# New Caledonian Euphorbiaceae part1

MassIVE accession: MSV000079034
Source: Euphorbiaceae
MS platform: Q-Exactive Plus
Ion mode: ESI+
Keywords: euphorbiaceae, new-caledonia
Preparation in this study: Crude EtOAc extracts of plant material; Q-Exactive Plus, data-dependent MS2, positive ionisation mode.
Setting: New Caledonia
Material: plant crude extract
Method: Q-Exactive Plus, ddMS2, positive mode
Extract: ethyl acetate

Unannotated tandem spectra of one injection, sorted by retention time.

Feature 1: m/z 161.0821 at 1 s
68.050 34
79.029 10
80.049 6
93.045 72
95.061 12
96.045 11
111.055 12
119.060 13
120.056 73
121.064 32
134.071 12
161.082 100

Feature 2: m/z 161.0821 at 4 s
54.035 8
68.050 39
79.030 9
92.050 4
93.045 71
95.061 18
96.045 22
108.056 4
111.005 4
111.056 7
119.061 20
120.056 85
121.064 34
134.072 21
161.082 100

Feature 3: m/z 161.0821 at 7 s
54.034 8
68.050 36
79.030 11
92.050 6
93.045 54
96.045 28
108.056 6
111.055 12
119.061 12
120.056 79
121.064 24
134.072 11
161.082 100

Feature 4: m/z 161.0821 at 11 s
54.035 11
67.030 7
68.050 34
69.045 5
79.030 6
92.050 7
93.045 67
95.061 20
96.045 19
111.055 5
119.061 21
120.056 91
121.063 30
134.072 9
161.082 100

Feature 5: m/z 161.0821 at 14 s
54.034 7
58.914 5
65.971 5
67.030 6
68.050 37
69.045 7
72.991 5
79.030 9
93.045 61
95.061 25
96.045 23
108.056 5
119.060 24
120.056 89
121.064 39
130.102 5
134.072 18
161.082 100

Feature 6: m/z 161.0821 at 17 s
54.034 16
66.034 5
67.030 5
68.050 32
69.045 4
79.029 17
92.050 8
93.045 62
95.061 24
95.935 4
96.045 20
119.060 27
120.056 76
121.064 36
134.071 22
161.082 100

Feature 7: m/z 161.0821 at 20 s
54.034 8
67.029 5
68.050 39
69.045 5
79.030 16
92.050 4
93.045 64
95.061 19
96.045 17
106.909 3
107.060 4
108.056 8
111.056 6
119.060 17
120.056 78
121.064 27
134.071 25
147.810 3
161.082 100

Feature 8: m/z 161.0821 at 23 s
54.035 9
60.986 4
61.027 4
65.064 22
67.029 5
68.050 39
69.045 7
75.985 4
79.029 7
89.123 5
93.045 55
95.061 22
96.045 11
114.063 5
119.060 20
120.056 83
121.063 20
134.071 20
161.082 100

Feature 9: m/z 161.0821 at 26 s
54.035 14
67.030 4
68.050 38
69.045 4
79.029 17
80.050 3
81.921 3
92.050 5
93.045 54
95.061 18
96.045 24
101.017 3
107.061 5
119.061 18
120.056 93
121.064 26
134.071 22
136.051 3
161.082 100

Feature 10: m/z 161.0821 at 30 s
54.035 12
67.030 4
68.050 37
69.045 6
79.029 5
92.050 6
93.045 52
94.053 5
95.061 20
96.045 15
107.061 4
108.056 5
111.056 7
119.060 11
120.056 65
121.063 20
122.041 3
134.071 19
136.051 3
161.082 100

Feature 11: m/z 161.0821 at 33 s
54.034 6
65.062 13
65.065 6
67.030 4
68.050 40
69.045 6
78.033 3
79.030 6
80.050 4
92.050 14
93.045 66
95.061 14
96.045 22
108.056 4
111.056 6
119.061 17
120.056 68
121.064 27
134.071 23
161.082 100

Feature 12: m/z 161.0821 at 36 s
51.915 3
54.035 12
57.045 3
67.029 3
68.050 32
69.045 5
71.916 3
79.030 6
92.050 11
93.045 65
95.061 15
96.045 17
107.061 4
119.061 21
120.056 77
121.021 3
121.064 26
134.071 12
161.082 100

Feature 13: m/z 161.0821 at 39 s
54.035 18
60.061 4
60.068 4
63.079 4
68.050 31
69.045 8
69.903 4
74.008 4
79.029 11
92.050 6
93.045 70
95.061 10
96.045 25
111.056 7
119.060 11
120.056 91
121.064 25
134.071 9
161.082 100

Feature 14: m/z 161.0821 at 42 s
54.034 4
65.893 5
68.050 27
69.045 5
79.030 10
93.045 63
95.061 18
96.045 22
105.045 5
105.070 4
107.061 5
111.056 4
119.061 20
120.056 81
121.064 31
133.064 5
134.071 9
136.050 6
161.082 100

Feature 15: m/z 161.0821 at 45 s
54.034 6
58.961 2
66.034 3
67.030 5
68.050 38
69.045 3
79.030 10
85.904 3
92.050 6
93.045 56
94.053 5
95.061 18
96.045 20
105.070 3
108.056 5
111.056 12
119.060 18
120.056 75
121.064 24
134.071 23
146.059 3
161.082 100

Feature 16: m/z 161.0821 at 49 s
54.034 8
67.029 5
68.050 32
69.045 7
79.029 16
80.037 4
81.070 5
92.050 7
93.045 51
95.060 16
96.044 16
105.070 21
107.060 5
108.055 6
111.055 6
119.060 15
119.085 16
120.055 80
121.063 41
133.100 8
134.071 23
161.081 100

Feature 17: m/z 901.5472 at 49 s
69.070 4
471.218 3
473.192 4
499.212 23
500.223 5
501.236 5
517.223 22
518.230 5
527.207 5
529.223 23
530.226 5
535.236 5
545.218 100
546.221 21
555.202 8
562.218 3
563.228 4
573.213 27
574.215 7
577.243 3
605.238 12
606.243 3

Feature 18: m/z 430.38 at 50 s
57.070 9
137.060 13
161.060 8
163.075 11
164.083 10
165.091 45
179.070 9
189.054 18
253.036 15
253.069 15
254.074 8
311.112 35
312.115 13
343.031 15
345.048 16
355.033 10
384.047 8
385.042 9
402.055 13
403.054 100
412.040 9
421.064 41

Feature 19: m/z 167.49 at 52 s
61.011 20
62.019 9
62.991 15
71.930 10
72.938 9
78.014 29
79.022 59
81.017 5
89.940 5
90.948 17
114.986 10
115.984 10
116.909 17
117.960 5
123.991 5
124.990 7
134.920 100
134.956 9
144.958 6
150.951 17
152.930 36
157.011 20

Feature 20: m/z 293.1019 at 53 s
95.013 53
95.049 49
111.044 41
145.064 79
145.101 46
150.951 41
153.054 34
157.101 36
159.080 36
163.075 63
173.059 34
173.096 77
191.070 100
191.954 69
201.091 99
223.890 35
229.086 95
233.080 62
235.060 34
247.096 45
275.090 69
293.102 44

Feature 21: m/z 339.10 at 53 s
58.943 3
58.967 3
61.011 7
62.019 6
79.022 3
134.956 4
148.957 3
150.951 12
153.959 3
176.044 4
185.042 19
225.885 13
226.889 4
240.903 5
248.875 4
249.870 5
267.882 4
339.105 100

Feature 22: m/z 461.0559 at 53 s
55.935 3
61.011 28
72.938 3
134.956 3
150.951 100
168.962 30
192.961 11
204.962 16
206.977 14
208.990 3
211.006 3
218.977 3
235.005 3
244.991 3
250.964 3
251.000 6
263.000 7
353.032 3
365.029 3
383.042 32
401.053 14
461.055 7

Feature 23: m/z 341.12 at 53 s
61.011 8
79.022 6
134.956 11
150.951 20
152.967 6
168.961 5
178.946 8
196.957 6
205.047 100
206.051 6
208.884 9
214.875 2
218.868 7
224.897 11
226.893 16
236.877 2
249.073 3
266.076 31
267.081 2
268.885 6
308.898 5
341.120 60

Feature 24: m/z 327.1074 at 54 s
137.060 25
145.065 20
147.080 49
161.059 19
163.039 34
163.075 48
173.060 53
173.096 18
175.075 57
189.055 76
189.091 28
191.070 45
199.075 17
203.070 19
217.050 41
217.086 40
219.065 55
235.060 32
245.080 31
263.091 31
291.086 100
309.097 54

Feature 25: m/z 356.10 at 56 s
177.016 6
185.042 10
191.031 2
192.039 100
193.046 36
194.051 5
324.081 12
325.086 5
356.103 13

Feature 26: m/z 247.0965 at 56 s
95.050 26
105.070 20
109.065 16
111.044 16
123.044 23
131.086 22
142.078 17
145.065 15
145.101 80
155.085 31
159.080 40
168.917 20
173.096 100
177.091 15
183.080 34
186.928 37
187.075 21
191.106 23
201.091 98
219.102 35
229.086 35
247.097 54

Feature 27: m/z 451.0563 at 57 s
55.935 71
72.938 11
95.050 17
123.044 10
144.959 24
159.080 11
172.088 21
173.097 18
194.003 10
196.989 17
197.998 10
201.091 100
206.003 10
219.010 11
219.982 10
220.018 27
230.003 24
259.005 20
260.012 10
274.029 46
290.023 22
318.017 17

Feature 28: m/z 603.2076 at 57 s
83.050 31
95.049 66
105.070 32
111.044 75
123.044 45
125.060 25
137.060 32
145.101 73
153.055 25
157.101 38
159.080 38
161.060 28
161.096 25
173.096 100
175.112 29
183.080 28
185.096 38
201.091 97
219.101 28
229.086 61
247.096 42
275.091 37

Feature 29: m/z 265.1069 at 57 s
105.070 63
107.086 48
119.086 28
121.065 28
133.065 22
133.101 30
135.080 74
137.096 28
142.078 22
145.101 98
147.117 22
149.096 37
151.075 26
157.101 26
159.080 29
161.060 23
161.096 21
173.096 100
175.112 26
191.107 31
201.091 58
219.102 37

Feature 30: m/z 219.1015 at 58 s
105.070 36
117.070 14
119.086 17
121.065 14
131.086 18
134.956 21
145.101 98
149.096 13
150.951 14
155.086 16
157.011 14
157.101 16
158.073 16
159.006 14
159.080 32
163.112 14
173.096 100
175.112 31
191.107 30
192.962 20
201.091 47
219.102 57

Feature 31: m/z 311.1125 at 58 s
83.050 38
95.050 50
105.070 35
109.065 30
123.044 30
125.060 30
133.101 41
137.060 36
145.101 100
157.101 34
159.081 33
161.096 81
173.096 87
175.112 37
177.091 30
185.096 36
189.091 35
201.091 92
203.107 30
219.101 40
229.085 49
247.097 40

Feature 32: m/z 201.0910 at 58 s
91.055 7
105.070 17
117.070 16
129.070 6
130.078 14
131.086 10
142.078 11
143.086 6
145.065 9
145.101 83
146.104 5
155.086 29
155.975 6
158.073 26
159.081 13
161.060 5
173.061 9
173.096 95
174.100 7
177.957 4
183.080 17
201.091 100

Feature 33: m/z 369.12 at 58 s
51.009 1
56.966 3
65.072 1
79.022 4
84.960 1
105.070 1
110.976 1
161.097 2
176.970 1
185.042 34
191.032 1
192.039 1
206.055 67
207.063 74
208.067 5
309.095 1
338.100 1
369.116 100

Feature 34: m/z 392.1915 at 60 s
55.935 1
57.071 12
71.086 14
83.913 1
96.063 1
126.964 1
140.065 1
149.023 100
150.026 11
157.049 2
167.070 6
312.874 1
349.124 1

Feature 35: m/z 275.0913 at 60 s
90.948 24
95.050 57
105.070 25
107.049 22
111.044 26
123.044 50
131.086 24
135.044 67
145.101 66
151.959 32
155.085 39
157.102 22
159.080 41
173.096 82
183.080 46
185.096 22
187.075 22
201.091 100
211.075 37
229.086 59
247.097 24
275.090 21

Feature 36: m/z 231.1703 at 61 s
55.055 5
69.070 1
72.081 1
83.050 2
85.980 9
96.081 2
101.060 4
114.091 100
115.095 5
131.118 19
213.160 12
214.144 6
231.171 1

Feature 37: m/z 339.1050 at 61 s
60.901 3
64.087 30
64.091 21
150.061 4
150.951 4
185.042 17
198.164 4
206.163 4
339.105 100

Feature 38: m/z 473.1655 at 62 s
67.055 24
69.034 22
81.034 17
85.029 51
85.065 20
95.050 66
97.029 14
97.065 24
99.044 16
109.029 31
113.060 80
123.044 55
127.039 35
141.054 30
153.054 100
169.049 22
173.096 14
219.101 19
229.085 18
247.096 15
275.092 15
293.101 16

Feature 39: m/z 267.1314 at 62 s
61.011 2
62.019 4
79.022 5
91.058 2
137.022 1
142.950 1
144.947 12
145.949 1
153.100 100
154.103 4
188.937 1
189.940 1
206.947 2
208.091 2
220.885 2
249.149 1
267.131 51

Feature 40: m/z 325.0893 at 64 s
50.060 6
63.899 100
71.082 5
88.034 6
150.951 5
152.947 7
170.956 6
175.152 5
237.909 7
250.081 11
285.223 5
313.134 6
325.089 29

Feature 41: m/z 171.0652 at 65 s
55.055 1
65.039 3
72.045 5
83.050 5
83.086 1
89.071 7
89.940 1
93.034 3
107.951 1
111.044 100
112.047 4
114.091 2
121.040 3
125.060 2
130.966 3
139.039 37
140.042 1
148.977 3
153.054 2
155.034 4
157.050 1
171.065 19

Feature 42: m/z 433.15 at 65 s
54.062 4
150.951 4
163.807 4
168.960 4
175.037 100
191.953 17
204.844 4
204.961 5
236.066 5
240.980 6
246.295 4
250.935 4
253.987 15
265.985 5
313.991 20
418.820 4
433.147 92

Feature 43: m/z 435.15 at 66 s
69.034 11
73.029 5
81.034 5
85.029 29
87.044 6
97.029 13
137.059 17
141.055 29
153.054 40
165.054 90
166.058 4
175.037 4
177.054 19
179.070 4
181.051 4
183.065 100
189.055 6
191.070 5
207.065 25
219.065 43
237.075 13
249.074 5

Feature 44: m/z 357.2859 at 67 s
69.070 2
96.081 15
113.108 5
114.091 93
115.095 3
131.118 32
132.121 1
137.060 1
209.165 23
210.149 3
210.168 1
226.191 9
227.175 100
228.159 2
228.179 7
244.202 56
245.205 4
322.249 12
339.275 13
340.259 33
341.262 4
357.286 50

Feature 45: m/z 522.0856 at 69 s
64.040 83
64.095 6
137.060 11
150.951 7
167.954 10
185.963 26
191.954 100
209.964 12
215.971 10
221.965 8
233.981 9
239.000 40
240.006 6
253.986 10
281.010 11
282.017 13
309.041 8
311.271 6
324.029 22
337.035 9
383.041 38
517.826 6

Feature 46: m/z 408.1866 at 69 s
63.969 100
85.029 11
137.059 65
139.847 7
179.071 7
211.096 40
379.266 9

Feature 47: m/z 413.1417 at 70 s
50.127 4
59.671 4
65.283 26
65.620 4
75.640 4
79.310 4
86.278 4
165.490 4
263.765 4
299.922 4
310.497 4
413.142 100

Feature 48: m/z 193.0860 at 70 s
61.011 7
62.019 3
79.022 2
88.953 6
103.922 3
105.070 5
116.929 5
133.065 8
134.940 3
135.044 3
135.080 2
147.044 5
149.964 3
150.068 6
150.951 2
151.075 9
161.060 8
162.067 100
163.071 8
165.091 17
178.062 6
193.086 43

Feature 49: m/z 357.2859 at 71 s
64.960 9
96.081 15
113.108 3
114.091 89
115.094 2
131.118 30
137.060 2
203.070 2
209.165 21
226.192 9
227.175 100
228.158 2
228.178 8
244.202 56
245.206 3
268.889 2
297.114 2
322.248 11
339.274 14
340.259 34
341.263 3
357.286 46

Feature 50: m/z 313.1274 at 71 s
95.050 12
97.065 12
109.065 13
113.060 10
123.044 12
125.060 12
135.080 10
157.101 15
159.117 17
161.096 10
163.112 10
175.112 21
185.096 13
187.111 11
191.107 13
203.107 29
213.091 10
219.102 12
231.101 24
249.113 11
277.107 9
313.126 100

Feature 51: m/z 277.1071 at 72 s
63.884 49
95.049 42
97.065 57
105.070 43
109.065 36
123.044 43
133.065 35
147.080 41
147.117 37
157.101 79
161.060 36
161.096 57
175.112 89
185.096 85
187.112 35
189.055 51
189.090 49
203.106 96
213.090 54
231.101 100
259.096 33
277.108 37

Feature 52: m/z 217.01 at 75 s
61.011 11
69.070 1
79.022 3
105.070 2
119.086 2
131.085 2
133.101 2
139.000 6
143.086 2
145.101 2
157.011 100
157.101 10
158.014 2
159.117 3
161.096 1
171.117 4
173.133 2
189.164 1
199.004 2
199.148 3

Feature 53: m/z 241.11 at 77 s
62.019 2
63.898 15
84.960 100
102.971 12
114.091 10
154.062 5
162.973 51
163.075 3
164.083 5
167.071 3
169.086 2
177.055 6
179.070 2
180.078 5
180.984 67
181.086 98
182.089 8
192.078 47
193.082 5
195.101 6
198.994 6
223.096 5

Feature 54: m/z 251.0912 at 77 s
55.019 18
107.086 8
145.065 7
146.073 8
151.075 14
161.060 6
162.068 7
165.091 14
174.068 14
177.091 24
178.062 6
179.070 13
189.054 8
190.062 9
191.070 100
192.074 9
193.085 11
204.078 26
205.085 27
215.143 5
233.081 47
233.153 16

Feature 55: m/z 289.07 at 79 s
63.987 2
95.050 2
111.008 2
123.044 100
124.046 4
135.044 3
139.039 33
140.042 1
145.028 4
151.039 5
159.044 3
161.060 1
163.039 37
164.042 2
177.054 1
187.039 5
197.060 2
205.049 7
225.054 2
243.065 2
245.044 8
271.060 2

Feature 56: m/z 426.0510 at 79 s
139.039 9
163.039 23
205.963 6
217.990 6
223.977 39
229.049 12
237.956 52
241.987 28
243.065 4
246.992 100
247.060 8
247.996 8
259.060 19
265.003 13
271.060 5
289.071 13
301.988 4
314.995 22
316.002 9
334.013 8
343.998 83
345.002 11

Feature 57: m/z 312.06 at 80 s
103.040 3
123.045 3
139.039 12
141.953 2
173.022 100
174.025 13
181.106 3
192.980 3

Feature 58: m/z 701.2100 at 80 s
161.021 3
203.053 6
231.064 9
233.079 1
249.074 2
277.967 1
339.085 1
351.084 44
352.089 3
369.095 31
370.099 1
381.116 2
387.105 62
388.109 5
395.096 1
398.116 1
411.127 13
521.143 3
539.157 4
549.159 100
550.161 16
701.204 18

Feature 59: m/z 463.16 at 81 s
139.039 2
205.047 100
206.050 6
254.977 4
266.076 16
267.083 2
283.980 17
301.991 1
343.998 4
463.158 10

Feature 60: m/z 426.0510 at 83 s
64.889 10
64.893 4
139.039 4
163.039 14
205.965 3
222.970 3
223.976 39
237.956 51
241.987 26
246.992 100
247.061 3
247.995 10
259.061 9
265.003 17
289.071 4
297.993 3
301.985 3
314.995 20
316.001 10
334.011 7
343.997 93
345.000 10

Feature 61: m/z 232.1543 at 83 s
55.055 5
69.071 4
73.065 1
79.055 2
83.050 3
96.081 4
97.065 2
101.060 5
114.092 100
115.076 3
115.095 5
119.086 1
132.102 19
145.101 1
147.080 1
175.075 1
213.128 1
214.144 27
215.146 3
227.022 2

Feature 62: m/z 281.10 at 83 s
153.099 4
206.055 100
207.059 6
235.143 20
281.100 75

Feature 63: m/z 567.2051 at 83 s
205.047 100
206.051 5
218.055 1
249.074 4
266.075 5
279.083 12
293.099 31
294.104 3
305.100 3
307.115 31
308.119 3
323.111 1
567.203 11
